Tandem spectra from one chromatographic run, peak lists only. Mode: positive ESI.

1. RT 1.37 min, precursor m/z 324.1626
86.0897, 89; 110.0709, 116; 118.0855, 178; 120.0796, 175; 173.1252, 109; 175.0855, 93; 175.1180, 87; 183.1479, 545; 195.0824, 154; 200.1457, 121; 206.1052, 137; 210.0842, 126; 212.0954, 181; 213.0888, 106; 227.1078, 107; 229.1506, 247; 230.1583, 106; 244.1431, 128; 255.1097, 140; 271.1530, 155; 272.1354, 999; 273.1331, 111; 288.0933, 104; 290.1314, 89; 301.1218, 109; 301.1550, 121; 311.1418, 87; 324.1586, 121

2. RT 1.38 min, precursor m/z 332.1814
86.0960, 393; 101.1162, 244; 119.0762, 247; 120.0653, 427; 167.1164, 247; 173.0934, 406; 185.1657, 254; 187.1070, 999; 187.1393, 870; 199.1841, 359; 201.0863, 311; 203.0963, 244; 211.1460, 379; 213.1582, 698; 215.1052, 626; 215.1412, 796; 217.1109, 254; 219.1334, 427; 227.1618, 311; 227.1831, 362; 236.0902, 268; 243.1299, 274; 246.0379, 244; 249.0914, 342; 274.0644, 264; 314.1753, 332; 316.1726, 254; 330.2050, 464

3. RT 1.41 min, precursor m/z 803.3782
203.1008, 124; 212.1173, 100; 230.1116, 250; 240.1376, 157; 244.1269, 999; 246.1049, 97; 258.1415, 193; 314.1379, 153; 332.1383, 232; 343.1883, 112; 345.1930, 121; 356.1568, 127; 358.1576, 168; 373.1697, 192; 426.2420, 127; 428.2024, 109; 428.2453, 196; 444.1759, 153; 444.2183, 136; 444.2535, 508; 447.2141, 96; 472.2446, 216; 485.2250, 168; 545.2958, 121; 546.2391, 111; 561.2507, 103; 575.1806, 99; 582.3230, 340

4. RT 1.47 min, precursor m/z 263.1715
86.0962, 127; 116.0655, 40; 120.0792, 76; 126.0506, 66; 129.1102, 46; 132.1044, 42; 147.1071, 122; 157.1085, 54; 157.1331, 999; 158.1368, 65; 171.1158, 60; 175.0687, 38; 175.0884, 68; 185.1030, 97; 185.1273, 493; 186.1300, 48; 188.0746, 66; 195.1117, 88; 203.0375, 46; 203.0785, 67; 213.1126, 55; 214.0898, 58; 219.0679, 41; 226.1576, 45; 244.1646, 787; 245.0907, 271; 245.1671, 177; 246.0983, 57

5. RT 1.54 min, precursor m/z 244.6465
84.0677, 195; 84.0835, 177; 86.0929, 315; 87.0938, 140; 87.1067, 144; 88.0315, 120; 101.0682, 151; 116.0647, 161; 120.0792, 277; 121.0602, 130; 122.0670, 122; 129.1022, 421; 130.0845, 140; 131.0547, 130; 147.0589, 132; 147.1173, 208; 166.1033, 132; 203.0834, 279; 217.0661, 120; 217.1275, 999; 218.1327, 151; 221.1529, 165; 225.8882, 138; 226.1238, 238; 226.1468, 130; 227.1020, 148; 229.1179, 173; 243.1348, 232

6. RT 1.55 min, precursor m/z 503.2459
187.1055, 999; 195.0661, 94; 197.1271, 137; 199.0705, 88; 203.1013, 78; 209.0635, 77; 217.1523, 89; 228.1198, 78; 235.1057, 84; 242.1508, 154; 243.1062, 297; 243.1437, 102; 244.1291, 345; 245.1005, 82; 253.1040, 84; 254.1480, 97; 261.1500, 198; 317.1341, 132; 331.1615, 102; 344.1795, 246; 371.1827, 81; 372.1483, 273; 373.1331, 145; 486.2164, 93; 500.2742, 198; 501.2099, 95; 501.2908, 268; 503.2431, 334

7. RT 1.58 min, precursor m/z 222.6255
84.0448, 256; 86.0920, 37; 87.0577, 44; 98.0582, 91; 111.0586, 38; 115.0837, 235; 116.0865, 67; 120.0558, 47; 128.1060, 52; 130.0504, 999; 131.0546, 110; 148.0457, 53; 166.1171, 53; 167.1174, 38; 172.0579, 57; 173.1272, 885; 174.1278, 67; 176.0765, 52; 185.1644, 89; 196.1292, 44; 199.1036, 53; 200.1204, 38; 201.1263, 373; 202.1253, 73; 211.1387, 42; 213.1573, 62; 214.1673, 47; 215.1199, 50

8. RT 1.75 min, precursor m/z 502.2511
187.1070, 999; 188.1104, 60; 189.0857, 45; 197.1262, 53; 199.0724, 68; 199.1077, 47; 215.1386, 50; 217.0831, 60; 225.1208, 39; 227.1005, 58; 229.1201, 51; 240.1347, 44; 243.1315, 55; 244.0938, 69; 244.1306, 177; 245.1095, 44; 261.1448, 56; 298.1336, 46; 301.1502, 52; 316.1488, 86; 317.1521, 42; 331.1606, 53; 344.1813, 340; 345.1768, 46; 373.1375, 58; 484.2447, 49; 500.2757, 244; 502.2505, 451

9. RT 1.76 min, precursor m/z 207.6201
84.0447, 133; 95.0602, 89; 101.1207, 63; 115.0879, 228; 116.0538, 93; 116.0747, 80; 125.8275, 49; 129.0644, 152; 130.0503, 999; 132.0502, 78; 141.0657, 78; 143.1203, 258; 147.0788, 125; 154.0737, 65; 162.1096, 114; 165.0966, 103; 171.0943, 68; 171.1204, 70; 171.1445, 76; 176.0908, 78; 188.0860, 87; 189.0739, 167; 189.1053, 110; 191.0381, 70; 193.1316, 80; 198.1251, 65; 199.1021, 129; 206.0386, 116

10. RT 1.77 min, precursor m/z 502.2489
187.1065, 999; 188.1092, 111; 197.1302, 40; 199.0735, 58; 199.1043, 117; 217.0817, 77; 225.1224, 47; 226.1163, 45; 227.1024, 138; 229.1165, 83; 234.1084, 38; 240.1326, 67; 242.1449, 48; 243.1371, 33; 244.0945, 92; 244.1296, 148; 286.1682, 37; 298.1403, 47; 301.1485, 76; 316.1480, 97; 331.1566, 46; 332.1577, 34; 344.1813, 479; 345.1843, 69; 373.1378, 35; 385.1650, 42; 500.2732, 140; 502.2516, 470

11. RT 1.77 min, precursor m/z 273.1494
86.1017, 157; 110.0696, 258; 118.0851, 209; 119.0772, 302; 120.0666, 161; 123.0601, 109; 129.0987, 116; 130.0487, 102; 133.0628, 160; 155.0828, 164; 183.1073, 121; 193.0963, 102; 194.0820, 116; 199.1100, 200; 201.1149, 242; 212.0975, 154; 213.0865, 247; 214.1212, 203; 215.1425, 126; 217.1268, 124; 230.1145, 999; 249.1261, 104; 255.0904, 115; 259.1002, 115; 266.1147, 290; 268.1416, 166; 271.1646, 144; 273.1517, 202

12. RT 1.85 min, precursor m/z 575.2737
187.1018, 67; 199.1052, 238; 215.1385, 97; 216.0978, 75; 217.0810, 66; 217.1346, 79; 227.1020, 521; 228.1035, 68; 229.1543, 81; 235.0923, 89; 235.1204, 91; 244.0921, 166; 244.1286, 486; 245.1252, 147; 294.1791, 111; 330.1653, 85; 331.1629, 134; 340.1812, 93; 348.1738, 76; 373.1262, 92; 374.1428, 71; 428.2121, 132; 455.2076, 79; 486.2235, 99; 522.2554, 83; 572.2865, 78; 573.2911, 650; 575.2797, 999

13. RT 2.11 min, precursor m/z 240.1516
86.0967, 999; 87.1060, 275; 93.0494, 214; 110.0726, 884; 111.0452, 255; 116.0665, 263; 117.0747, 226; 120.0758, 210; 132.1018, 210; 139.0608, 222; 144.0801, 329; 154.1558, 230; 166.0295, 329; 166.0565, 666; 172.0916, 206; 182.1157, 206; 192.0177, 275; 195.0888, 247; 195.1188, 181; 203.0991, 206; 205.0745, 173; 217.1575, 210; 223.1587, 230; 227.1770, 230; 229.1554, 571; 233.1346, 201; 235.0944, 177; 235.1217, 526

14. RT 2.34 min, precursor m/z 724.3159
185.0885, 91; 203.1141, 67; 215.1403, 169; 217.0794, 166; 226.1195, 94; 244.1287, 98; 245.1155, 133; 253.1162, 83; 267.1165, 111; 288.1169, 92; 295.1124, 85; 313.1485, 64; 314.1558, 65; 323.1749, 71; 328.1642, 166; 331.1617, 184; 332.1500, 61; 385.2439, 300; 392.1620, 80; 428.2166, 800; 429.2150, 220; 437.2052, 231; 525.2643, 94; 585.3223, 93; 604.2927, 93; 605.3029, 64; 722.3221, 999; 724.3184, 908

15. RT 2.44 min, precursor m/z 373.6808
86.0948, 41; 129.0991, 73; 132.1013, 118; 143.1177, 100; 147.1141, 73; 167.0800, 476; 168.0814, 35; 178.0462, 72; 195.0733, 206; 203.1344, 56; 213.0874, 34; 217.1327, 230; 226.1189, 47; 226.1575, 113; 227.1491, 41; 233.1322, 36; 241.0858, 67; 243.1288, 39; 244.1644, 999; 245.1279, 96; 245.1700, 136; 259.0738, 644; 260.0777, 97; 261.0790, 52; 264.1328, 128; 315.1655, 54; 341.6842, 91; 356.1244, 95

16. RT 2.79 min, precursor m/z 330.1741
85.0306, 107; 86.0970, 181; 116.0537, 132; 116.0743, 110; 118.0824, 103; 120.0716, 105; 131.0816, 95; 134.0446, 139; 143.1220, 144; 148.0607, 290; 166.0593, 95; 168.0990, 95; 171.1120, 494; 171.1542, 100; 201.1511, 154; 216.1170, 117; 217.1349, 290; 218.1364, 141; 226.1127, 137; 227.1068, 197; 228.1243, 102; 229.1532, 109; 245.1131, 999; 251.0964, 102; 251.1581, 112; 268.1633, 132; 285.1424, 103; 325.1647, 98

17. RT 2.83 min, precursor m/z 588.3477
110.0713, 67; 116.0704, 69; 132.0991, 53; 183.1080, 46; 183.1477, 285; 184.1503, 54; 201.1087, 46; 211.1437, 286; 212.1484, 48; 229.1548, 101; 235.1218, 46; 235.1532, 216; 236.1546, 43; 245.1280, 62; 253.1247, 51; 263.1484, 522; 264.1540, 83; 324.1959, 43; 324.2312, 45; 326.2091, 195; 342.1998, 87; 351.2050, 46; 360.2030, 78; 447.2694, 59; 473.2858, 123; 475.2686, 56; 496.2750, 92; 588.3486, 999

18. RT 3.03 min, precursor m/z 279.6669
87.0988, 109; 103.0533, 65; 107.0451, 45; 120.0803, 999; 121.0813, 77; 135.0959, 58; 137.1034, 56; 144.0762, 71; 166.0857, 470; 167.1200, 81; 169.1129, 45; 169.1328, 65; 170.1364, 67; 171.1253, 73; 171.1490, 403; 172.1568, 49; 173.0437, 49; 179.0544, 65; 182.1147, 109; 195.1133, 46; 197.1288, 98; 198.1287, 46; 199.1398, 548; 200.1504, 133; 220.0956, 55; 263.1329, 111; 264.1529, 54; 266.1908, 54

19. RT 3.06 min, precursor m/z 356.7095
112.0720, 48; 116.0698, 92; 118.0382, 35; 120.0806, 77; 121.0478, 37; 165.1127, 52; 180.1139, 38; 181.0978, 58; 183.1202, 57; 183.1488, 62; 195.1215, 71; 196.0612, 36; 197.1016, 72; 203.0828, 40; 223.1224, 65; 227.1764, 57; 229.1520, 999; 230.1535, 137; 240.1434, 197; 241.1479, 76; 245.1839, 38; 269.1015, 59; 292.1677, 56; 336.2089, 43; 337.1963, 75; 338.2078, 64; 354.6841, 41; 355.1762, 92

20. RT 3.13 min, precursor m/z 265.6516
86.0952, 599; 119.0668, 157; 120.0817, 541; 125.0705, 125; 127.0172, 165; 127.0848, 999; 132.0915, 149; 132.1045, 173; 133.1025, 125; 155.0814, 815; 175.0892, 130; 183.1456, 569; 184.1538, 165; 199.1261, 295; 202.1511, 165; 211.0938, 125; 215.0786, 122; 217.1343, 587; 227.1147, 135; 229.1069, 138; 229.1353, 122; 234.1011, 133; 237.1270, 125; 243.1519, 157; 245.1291, 184; 246.0870, 165; 252.1411, 582; 256.1408, 669

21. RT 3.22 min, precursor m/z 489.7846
116.0695, 141; 173.1271, 296; 174.1262, 34; 195.1126, 34; 198.1236, 41; 201.1224, 130; 211.1458, 34; 225.0923, 33; 226.1168, 210; 227.1216, 31; 229.1539, 593; 230.1063, 45; 230.1614, 45; 233.1237, 29; 243.1112, 36; 263.1380, 56; 295.1363, 51; 326.2056, 999; 327.2091, 99; 340.1643, 222; 341.1538, 45; 357.1914, 38; 425.2481, 68; 437.1972, 37; 453.2019, 41; 453.2420, 124; 471.2611, 32; 487.2809, 30

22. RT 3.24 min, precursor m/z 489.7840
116.0712, 315; 171.1481, 126; 173.1274, 187; 174.1297, 59; 195.1140, 49; 198.1241, 44; 199.1435, 62; 201.1207, 159; 203.1021, 530; 217.1291, 51; 226.0902, 46; 226.1166, 185; 227.0996, 45; 229.1547, 634; 230.1548, 51; 245.1238, 78; 247.1521, 66; 263.1404, 54; 275.1470, 44; 326.2070, 999; 327.2060, 156; 340.1606, 223; 341.1665, 45; 342.1815, 65; 425.2452, 48; 453.2460, 140; 454.2477, 70; 455.2560, 56

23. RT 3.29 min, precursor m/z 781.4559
197.1253, 178; 199.1414, 110; 212.1019, 147; 215.1356, 260; 217.1287, 226; 229.1538, 999; 230.1145, 331; 244.1231, 154; 245.1276, 550; 284.1287, 136; 292.1256, 155; 341.1826, 118; 342.1859, 250; 343.1924, 105; 358.2003, 127; 376.2289, 109; 455.2619, 166; 478.2251, 121; 496.2903, 106; 530.2927, 947; 531.3045, 323; 540.3854, 158; 560.2833, 116; 583.2940, 157; 583.3340, 181; 584.3303, 117; 779.3666, 194; 779.4103, 138

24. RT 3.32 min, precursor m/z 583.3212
116.0687, 213; 169.0990, 64; 171.1118, 74; 183.1464, 129; 203.1049, 99; 212.1042, 100; 215.2515, 61; 229.1537, 214; 230.1137, 999; 230.1577, 68; 231.0990, 121; 232.0984, 99; 245.1216, 199; 254.1638, 60; 288.1195, 129; 308.1879, 68; 326.2097, 131; 327.2105, 95; 334.1708, 157; 334.1998, 60; 337.2240, 84; 365.1802, 61; 410.1916, 77; 431.2208, 90; 545.2838, 66; 578.2933, 78; 581.3218, 138; 583.3296, 66

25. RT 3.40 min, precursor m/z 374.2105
86.0666, 83; 86.0970, 288; 116.0727, 102; 120.0835, 84; 166.0624, 124; 167.1138, 152; 168.0782, 93; 170.0562, 199; 172.1105, 81; 181.1246, 114; 189.0705, 86; 196.0706, 112; 197.1399, 91; 204.1409, 97; 208.0413, 90; 209.1333, 89; 213.1235, 648; 214.1255, 128; 217.1625, 89; 229.1537, 353; 241.1065, 142; 257.1738, 89; 285.0876, 84; 309.1716, 137; 326.1621, 111; 326.2020, 999; 327.1995, 148; 372.2080, 81

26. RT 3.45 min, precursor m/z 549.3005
116.0711, 94; 136.0763, 96; 144.1017, 67; 171.1466, 114; 183.1469, 294; 185.1601, 80; 199.1422, 238; 211.1458, 364; 213.0858, 110; 217.1328, 140; 229.1521, 559; 230.1114, 999; 230.1540, 68; 231.1033, 167; 235.1451, 130; 243.1722, 76; 245.1130, 963; 246.1198, 124; 263.1392, 144; 270.1826, 107; 271.1647, 105; 298.2120, 98; 299.2134, 72; 324.2275, 90; 337.2223, 141; 342.1809, 74; 455.2635, 92; 546.3625, 86

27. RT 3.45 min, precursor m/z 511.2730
116.0695, 304; 117.0716, 47; 171.1490, 160; 183.1469, 41; 195.1116, 37; 199.1138, 40; 199.1426, 194; 215.1372, 54; 217.1335, 65; 229.1575, 134; 239.1363, 56; 244.1286, 60; 245.1125, 999; 246.1134, 65; 255.1347, 46; 283.1279, 537; 284.1263, 73; 326.1969, 35; 342.1809, 105; 368.2177, 161; 373.1677, 53; 396.2112, 475; 397.2185, 102; 414.2191, 73; 427.2659, 43; 455.2603, 107; 472.2905, 42; 511.2739, 156

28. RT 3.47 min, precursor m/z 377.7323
116.0714, 114; 132.0982, 84; 144.0485, 76; 157.1297, 70; 166.1313, 75; 169.1236, 124; 170.1359, 78; 183.1123, 70; 183.1429, 66; 195.1462, 70; 217.1138, 66; 223.1492, 114; 225.1668, 218; 227.1035, 70; 229.1037, 78; 229.1523, 999; 230.1540, 87; 254.2013, 59; 263.1300, 67; 265.1648, 220; 282.1898, 376; 290.1329, 153; 296.1976, 111; 297.0490, 68; 312.1855, 135; 313.1676, 57; 333.1473, 73; 334.2237, 68

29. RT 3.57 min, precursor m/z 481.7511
110.0719, 127; 120.0786, 759; 171.1094, 255; 183.1187, 85; 185.1619, 120; 199.1043, 314; 213.1577, 106; 217.1344, 281; 223.1064, 999; 224.1059, 84; 227.1031, 427; 229.1497, 332; 230.1516, 97; 244.1371, 216; 245.1245, 165; 268.1610, 153; 284.1735, 118; 285.2137, 86; 298.1419, 116; 317.1914, 97; 323.1581, 97; 325.1819, 114; 326.1712, 227; 367.1940, 105; 388.2376, 148; 415.2268, 93; 425.2420, 118; 471.2122, 97

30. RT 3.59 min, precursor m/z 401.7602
110.0693, 63; 116.0684, 118; 120.0817, 45; 166.0641, 98; 173.1240, 41; 178.1134, 38; 183.1539, 59; 211.1395, 59; 212.1512, 53; 221.1030, 50; 223.1554, 38; 224.1615, 40; 229.1533, 999; 230.1543, 65; 231.1614, 58; 234.1219, 61; 235.1288, 85; 249.0948, 62; 250.1193, 40; 251.1487, 266; 252.1541, 58; 257.0676, 36; 261.1281, 68; 316.1359, 49; 319.2122, 49; 364.2348, 161; 376.2004, 74; 400.2179, 46

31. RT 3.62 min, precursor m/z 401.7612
76.0371, 150; 116.0662, 307; 120.0835, 169; 134.0765, 132; 154.0773, 119; 169.0975, 142; 183.1451, 161; 211.1445, 134; 213.1646, 125; 223.1561, 157; 223.9298, 130; 229.1499, 999; 230.1572, 236; 244.1294, 123; 249.1033, 209; 250.0615, 132; 251.1464, 598; 252.1638, 226; 262.1429, 136; 268.1397, 148; 321.1735, 132; 342.2397, 165; 362.1756, 224; 364.2380, 234; 376.1938, 159; 376.2228, 192; 384.2151, 192; 400.1448, 161

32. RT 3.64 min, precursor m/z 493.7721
116.0440, 116; 116.0691, 999; 118.0749, 117; 136.0770, 294; 167.0486, 130; 169.1412, 120; 186.0902, 182; 195.0973, 114; 213.1171, 129; 217.1308, 228; 229.1560, 993; 230.1613, 116; 234.0949, 117; 235.1423, 239; 245.0866, 132; 245.1112, 220; 252.1465, 181; 257.1338, 155; 263.1279, 171; 286.1758, 221; 302.1473, 119; 337.2039, 176; 337.2249, 246; 344.1672, 163; 348.1793, 120; 365.2224, 296; 378.1571, 119; 480.2718, 140

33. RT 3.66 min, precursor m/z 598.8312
144.1002, 66; 171.1129, 80; 189.1264, 68; 199.1059, 121; 215.1363, 64; 217.1315, 111; 227.1004, 164; 229.1164, 69; 229.1553, 237; 230.1158, 139; 243.1696, 206; 244.1714, 79; 245.1136, 292; 271.1651, 181; 326.2068, 176; 342.1783, 158; 343.1822, 74; 344.1791, 999; 345.1849, 111; 358.2143, 65; 360.1876, 159; 427.2726, 68; 455.2544, 114; 456.2580, 79; 472.2896, 64; 486.2596, 64; 583.3211, 387; 584.3340, 151

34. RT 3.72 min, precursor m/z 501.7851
86.0956, 70; 120.0802, 42; 136.0764, 161; 155.0818, 74; 183.1485, 52; 185.1635, 389; 186.1673, 38; 213.1592, 506; 214.1598, 76; 217.1323, 180; 229.1535, 999; 230.1586, 131; 233.1272, 39; 245.1272, 137; 261.1252, 83; 286.1754, 265; 302.1461, 50; 331.1992, 45; 337.2143, 37; 376.2217, 228; 377.2224, 58; 383.2276, 817; 384.2293, 154; 385.2337, 45; 399.2053, 157; 408.1910, 64; 473.2765, 82; 501.7858, 69

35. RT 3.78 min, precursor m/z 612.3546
116.0706, 239; 169.1336, 212; 175.1088, 254; 183.1409, 234; 187.1071, 215; 199.1059, 252; 199.1487, 212; 200.1391, 276; 201.1222, 225; 209.0935, 257; 213.1308, 215; 217.1331, 205; 226.1261, 330; 229.1480, 688; 230.1156, 905; 245.1169, 999; 245.1787, 202; 261.1448, 200; 272.1588, 237; 296.1951, 340; 298.2118, 501; 302.1454, 291; 326.1723, 281; 344.1798, 661; 395.2685, 207; 421.2757, 242; 583.3146, 501; 584.3039, 227

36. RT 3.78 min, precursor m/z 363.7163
116.0614, 165; 120.0684, 181; 132.0921, 201; 159.0613, 268; 164.0462, 228; 200.1656, 944; 201.1662, 173; 216.1422, 189; 229.1545, 999; 230.1620, 177; 231.1193, 157; 234.1303, 271; 247.0994, 161; 253.1364, 228; 255.2126, 189; 256.1221, 142; 257.0868, 208; 259.1172, 145; 260.1484, 244; 260.8967, 142; 262.0765, 181; 263.1052, 197; 266.1842, 161; 285.0904, 134; 288.1497, 511; 344.1485, 220; 356.2048, 122; 357.2178, 130

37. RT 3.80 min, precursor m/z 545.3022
102.0557, 112; 116.0676, 515; 117.0746, 123; 127.0860, 120; 165.0723, 117; 173.1265, 559; 183.1498, 239; 195.1019, 136; 197.1099, 115; 201.1229, 765; 202.0955, 109; 211.1399, 155; 215.1328, 239; 229.1567, 999; 230.1535, 250; 245.1308, 174; 246.1390, 114; 263.1421, 149; 286.1721, 183; 300.1881, 329; 326.1223, 147; 326.2057, 226; 331.1982, 115; 343.1748, 128; 383.2254, 688; 463.2162, 131; 463.2556, 378; 530.2612, 160

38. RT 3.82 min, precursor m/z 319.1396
137.0460, 411; 148.0444, 338; 163.0626, 514; 164.0478, 289; 201.1166, 147; 205.1018, 215; 206.0574, 274; 210.0202, 191; 218.1141, 215; 231.1279, 176; 233.1360, 460; 257.1371, 215; 259.1136, 132; 269.1648, 196; 274.2193, 93; 276.0703, 167; 277.1274, 999; 278.1267, 54; 279.1211, 255; 290.1524, 137; 296.1637, 157; 300.2048, 167

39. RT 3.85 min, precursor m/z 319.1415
98.0990, 162; 108.0537, 114; 163.0465, 157; 164.0453, 103; 189.0556, 92; 200.0432, 92; 204.1503, 97; 205.1528, 162; 207.0821, 133; 217.0650, 100; 231.1244, 360; 231.9139, 87; 232.1320, 122; 233.8398, 108; 234.1402, 125; 261.1003, 184; 273.0853, 114; 277.1292, 999; 277.8301, 51; 278.1180, 217; 281.1339, 97; 288.1547, 51; 305.1162, 108

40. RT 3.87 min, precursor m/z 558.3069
120.0815, 253; 151.0500, 135; 163.0501, 80; 183.1491, 102; 201.0607, 65; 201.1294, 78; 215.1360, 691; 219.0697, 82; 219.1134, 311; 223.1118, 181; 227.1053, 91; 229.1479, 233; 236.1364, 939; 237.1209, 143; 248.1481, 64; 255.1133, 70; 263.1351, 118; 264.1005, 73; 264.1343, 999; 265.1399, 260; 283.1213, 69; 316.1886, 131; 344.1900, 139; 351.2074, 65; 360.1859, 167; 372.1684, 64; 409.2334, 108; 556.3710, 82

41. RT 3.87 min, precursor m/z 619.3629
118.0864, 104; 185.1636, 192; 199.1054, 161; 213.1575, 732; 217.1300, 92; 227.1025, 340; 229.1177, 99; 229.1545, 307; 230.1102, 101; 244.1285, 187; 245.1288, 255; 267.2074, 104; 312.2266, 661; 313.2263, 85; 326.1702, 118; 326.2070, 88; 342.1809, 123; 344.1804, 999; 345.1903, 94; 358.2099, 93; 359.2120, 95; 409.2765, 129; 428.2575, 89; 455.2692, 153; 472.2409, 180; 472.2783, 111; 540.0178, 113; 583.3153, 148

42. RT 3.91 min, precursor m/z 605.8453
120.0784, 310; 159.1110, 300; 166.0857, 965; 186.1236, 396; 187.1070, 419; 200.1056, 257; 211.1408, 374; 223.1062, 714; 227.1011, 394; 229.1551, 606; 244.1251, 999; 245.1111, 295; 281.1999, 424; 282.1797, 257; 285.1758, 207; 299.2057, 550; 313.1439, 573; 326.1985, 199; 331.1300, 192; 331.1577, 430; 370.1742, 755; 412.2013, 522; 412.2957, 253; 413.2294, 282; 430.2268, 314; 444.2327, 184; 531.3571, 184; 543.3079, 267

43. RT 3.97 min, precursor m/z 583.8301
116.0726, 405; 167.1171, 218; 183.1425, 144; 213.1630, 247; 217.1299, 446; 225.1505, 189; 227.1038, 421; 229.1278, 162; 229.1571, 327; 230.1152, 216; 231.1163, 253; 233.1630, 216; 241.1495, 347; 242.1491, 187; 245.1278, 582; 259.1166, 240; 263.1407, 442; 306.1415, 181; 318.1913, 144; 326.1637, 208; 326.1946, 191; 342.1859, 518; 344.1795, 999; 345.1900, 150; 360.1943, 319; 372.2007, 138; 455.2611, 218; 456.2855, 165

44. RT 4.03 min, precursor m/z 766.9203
169.1336, 626; 197.1275, 464; 199.1081, 612; 227.0990, 552; 229.1180, 190; 244.1283, 186; 245.1180, 381; 247.1226, 194; 296.1905, 336; 310.1299, 306; 326.1678, 208; 342.1791, 445; 344.1813, 903; 345.1914, 248; 381.2128, 405; 395.2570, 200; 409.2054, 538; 410.2139, 226; 427.2530, 199; 455.2390, 299; 480.2778, 229; 508.2603, 602; 508.2853, 516; 509.2795, 219; 583.3140, 999; 584.3271, 232; 607.3365, 840; 608.3432, 428

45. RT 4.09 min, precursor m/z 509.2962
86.0784, 34; 116.0690, 138; 117.0736, 38; 155.0797, 31; 156.1075, 52; 179.1383, 35; 183.1433, 106; 187.1399, 35; 211.1425, 38; 229.1534, 207; 233.1416, 55; 245.1133, 45; 252.1348, 32; 258.1720, 45; 280.1439, 41; 281.1480, 999; 282.1434, 64; 283.1026, 55; 285.1520, 45; 326.2150, 35; 364.1685, 58; 366.2363, 160; 380.1598, 57; 394.2331, 531; 395.2328, 242; 440.1708, 32; 507.1906, 41; 509.3027, 160

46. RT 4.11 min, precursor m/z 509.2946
86.0924, 77; 116.0707, 249; 169.1657, 77; 215.1395, 68; 217.1360, 75; 229.1578, 153; 255.1109, 104; 262.1132, 109; 273.0992, 58; 281.1483, 839; 282.1514, 255; 283.0963, 59; 283.1148, 84; 283.1472, 133; 303.1038, 60; 326.2082, 100; 337.1926, 67; 348.1982, 74; 351.1045, 68; 366.2416, 165; 374.1943, 86; 380.0902, 58; 380.1404, 65; 394.2322, 999; 395.2402, 139; 396.2302, 62; 445.2955, 66; 509.2951, 306

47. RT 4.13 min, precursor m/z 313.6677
86.0949, 39; 87.0777, 35; 91.0570, 39; 116.0710, 997; 117.0795, 73; 118.0769, 35; 119.0891, 35; 160.0519, 100; 167.1062, 32; 175.1030, 54; 182.0825, 32; 183.1478, 196; 184.1519, 58; 188.0426, 89; 205.0739, 56; 206.0553, 290; 207.0462, 29; 211.1437, 120; 242.1259, 47; 255.1184, 32; 271.9340, 36; 273.0716, 31; 273.1343, 999; 274.1331, 198; 295.2220, 39; 297.1715, 32; 301.1278, 676; 302.1303, 181

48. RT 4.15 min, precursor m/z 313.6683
86.0988, 30; 116.0689, 494; 117.0728, 30; 154.1589, 26; 160.0510, 76; 161.0563, 21; 162.0629, 23; 166.1235, 30; 178.0609, 119; 183.1502, 76; 188.0422, 105; 189.0444, 25; 200.1582, 53; 201.1725, 37; 205.0639, 30; 206.0569, 270; 207.0600, 37; 211.1405, 44; 217.0709, 44; 231.0827, 39; 255.1208, 52; 257.1124, 24; 273.1327, 999; 274.1358, 262; 277.2242, 30; 295.2316, 24; 301.1287, 548; 302.1306, 78

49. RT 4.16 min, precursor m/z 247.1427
120.0692, 67; 155.0784, 126; 156.1398, 123; 157.0997, 119; 174.1249, 443; 175.1183, 56; 175.1358, 87; 219.0582, 69; 219.1525, 558; 247.1459, 999

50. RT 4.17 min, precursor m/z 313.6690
86.0941, 94; 90.0513, 56; 109.1043, 58; 116.0695, 487; 136.1160, 56; 147.0725, 71; 160.0487, 127; 167.0462, 89; 178.0640, 185; 183.1529, 142; 186.0353, 56; 188.0504, 118; 200.1590, 207; 205.0698, 105; 206.0570, 367; 211.1445, 56; 214.0841, 45; 217.0766, 47; 232.2091, 54; 273.0219, 62; 273.1336, 999; 274.0974, 70; 274.1333, 318; 277.2119, 131; 295.2320, 108; 296.1763, 53; 301.1315, 425; 302.1249, 164

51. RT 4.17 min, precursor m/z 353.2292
116.0704, 139; 199.1535, 109; 209.0966, 61; 211.1437, 50; 215.0810, 80; 229.1549, 80; 237.2064, 94; 238.0990, 134; 255.0196, 101; 261.1964, 122; 266.0869, 97; 306.1369, 82; 312.1028, 126; 313.0732, 76; 329.0468, 80; 335.0430, 92; 335.2222, 69; 351.1475, 97; 351.1827, 44; 351.2141, 130; 353.2254, 999

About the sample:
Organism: Staphylococcus epidermidis
MS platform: maXis
Sample: extract: methanol; material: bacterial culture supernatant extract; medium: Tryptic Soy Broth; setting: healthy human skin isolate
Dataset: Staphylococcus healthy skin isolates
Accession: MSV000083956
